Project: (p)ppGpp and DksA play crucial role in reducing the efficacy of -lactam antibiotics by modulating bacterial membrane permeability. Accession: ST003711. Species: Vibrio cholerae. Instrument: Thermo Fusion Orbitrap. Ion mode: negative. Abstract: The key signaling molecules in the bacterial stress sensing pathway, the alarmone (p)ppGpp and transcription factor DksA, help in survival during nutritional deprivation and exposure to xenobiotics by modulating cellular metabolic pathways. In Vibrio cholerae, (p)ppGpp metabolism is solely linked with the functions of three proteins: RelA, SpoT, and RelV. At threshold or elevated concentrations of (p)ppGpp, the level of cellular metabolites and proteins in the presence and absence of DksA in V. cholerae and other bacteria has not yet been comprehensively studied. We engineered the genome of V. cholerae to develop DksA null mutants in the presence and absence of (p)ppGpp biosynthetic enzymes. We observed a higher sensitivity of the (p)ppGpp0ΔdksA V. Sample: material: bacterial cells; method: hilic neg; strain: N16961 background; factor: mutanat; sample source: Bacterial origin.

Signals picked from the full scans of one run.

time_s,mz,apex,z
90,130.9572,9.7e3,-
90,388.6638,7.6e3,-
90,88.0402,7.2e3,-
90,280.8117,6.7e3,-
90,691.4561,5.1e3,-
90,123.9019,4.9e3,-
92,99.9256,1.7e4,-
92,300.8693,1.2e4,-
92,391.0212,9.9e3,-
92,169.8771,8.3e3,-
92,240.9524,8.1e3,-
92,135.9023,7.6e3,-
92,121.0405,7.4e3,-
92,276.8249,6.2e3,-
92,387.2756,6.1e3,-
92,317.0993,5.4e3,-
92,316.7283,5.3e3,-
92,118.9267,4.8e3,-
94,155.0016,4.3e4,-
94,155.8655,4.2e4,-
94,259.8164,4.1e4,-
94,135.9208,3.2e4,-
94,117.9285,2.1e4,-
94,87.0450,1.8e4,-
94,138.0559,1.4e4,-
94,261.8925,1.3e4,-
94,165.0192,1.3e4,-
94,176.0386,1.1e4,-
94,109.0406,1.0e4,-
94,134.8647,1.0e4,-
94,106.0409,8.6e3,-
94,213.8799,7.8e3,-
94,158.9117,7.7e3,-
94,93.0344,7.7e3,-
94,406.9496,6.4e3,-
94,346.9283,5.9e3,-
94,132.9541,4.4e3,-
95,199.8050,5.8e4,-
95,408.6268,5.3e4,-
95,482.5595,5.1e4,-
95,406.6296,5.1e4,-
95,96.9696,4.9e4,-
95,318.7202,4.1e4,-
95,480.5622,3.8e4,-
95,314.7259,3.6e4,-
95,484.5567,3.3e4,-
95,119.9468,2.8e4,-
95,556.4920,2.8e4,-
95,242.7903,2.7e4,-
95,390.6555,2.4e4,-
95,404.6324,2.4e4,-
95,152.8513,2.3e4,-
95,466.5854,2.3e4,-
95,392.6529,2.3e4,-
95,240.7933,2.3e4,-
95,464.5881,2.2e4,-
95,554.4948,2.0e4,-
95,154.8495,1.9e4,-
95,98.9667,1.9e4,-
95,540.5180,1.7e4,-
95,468.5826,1.7e4,-
95,630.4248,1.5e4,-
95,486.5542,1.5e4,-
95,478.5650,1.5e4,-
95,244.7875,1.4e4,-
95,614.4507,1.3e4,-
95,201.8020,1.2e4,-
95,138.8754,1.2e4,-
95,538.5208,1.2e4,-
95,542.5154,1.1e4,-
95,706.3544,1.1e4,-
95,704.3574,1.1e4,-
95,394.6499,1.0e4,-
95,130.9961,9.7e3,-
95,121.9439,8.6e3,-
95,114.9339,8.6e3,-
95,688.3835,8.6e3,-
95,300.7490,8.2e3,-
95,156.8463,7.9e3,-
95,690.3807,7.5e3,-
95,692.3780,6.9e3,-
95,96.0089,6.3e3,-
95,248.9735,6.3e3,-
95,241.0831,5.7e3,-
95,340.2036,4.5e3,-
97,194.9058,4.7e4,-
97,336.6915,4.6e4,-
97,166.8349,3.2e4,-
97,410.6241,2.9e4,-
97,186.8284,2.9e4,-
97,132.9000,2.9e4,-
97,127.0399,2.9e4,-
97,137.8917,2.6e4,-
97,203.0496,2.4e4,-
97,166.8365,2.2e4,-
97,736.4098,2.0e4,1
97,262.7589,1.8e4,-
97,168.8319,1.7e4,-
97,257.1144,1.6e4,-
97,335.0766,1.5e4,-
97,158.8466,1.5e4,-
97,168.8575,1.5e4,-
97,558.4891,1.5e4,-
97,279.0569,1.5e4,-
97,320.7173,1.5e4,-
97,161.8422,1.4e4,-
97,136.8774,1.4e4,-
97,166.8605,1.2e4,-
97,691.5133,1.1e4,-
97,560.4867,1.1e4,-
97,155.9110,1.1e4,-
97,338.6890,1.1e4,-
97,836.3579,1.0e4,-
97,159.8450,1.0e4,-
97,201.0405,1.0e4,-
97,116.0038,9.6e3,-
97,212.0234,9.3e3,-
97,166.8332,7.0e3,-
97,169.0618,6.8e3,-
97,634.4195,6.5e3,-
97,241.1195,6.2e3,-
97,173.0041,6.1e3,-
97,331.1498,5.7e3,-
97,843.5151,5.7e3,-
97,191.0197,5.6e3,-
97,747.5188,5.4e3,-
97,702.3599,5.1e3,-
99,277.0599,4.6e4,-
99,222.9681,4.1e4,-
99,115.9205,3.4e4,-
99,208.9346,3.3e4,-
99,166.9837,2.6e4,-
99,141.9236,2.0e4,-
99,181.0506,1.9e4,-
99,202.9605,1.4e4,-
99,210.9316,1.4e4,-
99,100.9334,1.3e4,-
99,94.9806,1.3e4,-
99,221.9706,1.2e4,-
99,135.9709,1.2e4,-
99,285.1263,1.1e4,-
99,144.9233,1.0e4,-
99,312.1722,9.7e3,-
99,237.8350,9.4e3,-
99,140.9861,9.3e3,-
99,235.8379,7.7e3,-
99,116.0796,6.2e3,-
99,372.9885,5.6e3,-
101,110.8998,5.3e4,-
101,158.9390,4.8e4,-
101,130.8890,2.9e4,-
101,128.8920,2.7e4,-
101,345.0609,1.9e4,-
101,132.8862,1.1e4,-
101,178.8427,9.1e3,-
101,176.8433,8.2e3,-
101,118.0008,7.7e3,-
101,347.0581,6.0e3,-
102,112.8969,4.8e4,-
102,144.8696,3.0e4,-
102,146.8666,2.9e4,-
102,148.8637,1.2e4,-
102,846.4738,6.9e3,-
104,870.5273,1.2e4,-
106,950.7428,1.4e4,-
106,146.9966,1.3e4,-
106,986.3254,1.2e4,-
106,112.0168,7.0e3,-
108,163.9021,1.6e4,-
108,947.7484,8.5e3,-
110,166.0509,3.4e4,-
110,114.8940,1.1e4,-
110,506.6333,9.4e3,-
111,362.2468,1.9e4,-
111,844.2375,1.4e4,-
111,182.0225,1.4e4,-
111,228.0645,9.8e3,-
113,699.6475,5.8e3,-
115,842.3201,1.0e4,-
115,704.3067,8.2e3,-
117,844.3172,1.8e4,-
117,845.6487,1.5e4,-
117,844.7366,1.1e4,-
117,949.7444,1.0e4,-
118,873.3421,3.3e4,-
118,216.9055,1.7e4,-
118,843.6516,1.7e4,-
118,161.9051,1.4e4,-
118,846.3146,1.3e4,-
118,218.9026,9.9e3,-
118,300.0672,9.8e3,-
118,987.6561,9.4e3,-
120,702.3096,1.9e4,-
120,701.6438,1.4e4,-
120,822.3364,1.1e4,-
120,666.3088,1.1e4,-
120,799.3425,6.8e3,-
122,298.0701,3.4e4,-
122,589.3266,1.4e4,-
122,879.7560,1.3e4,-
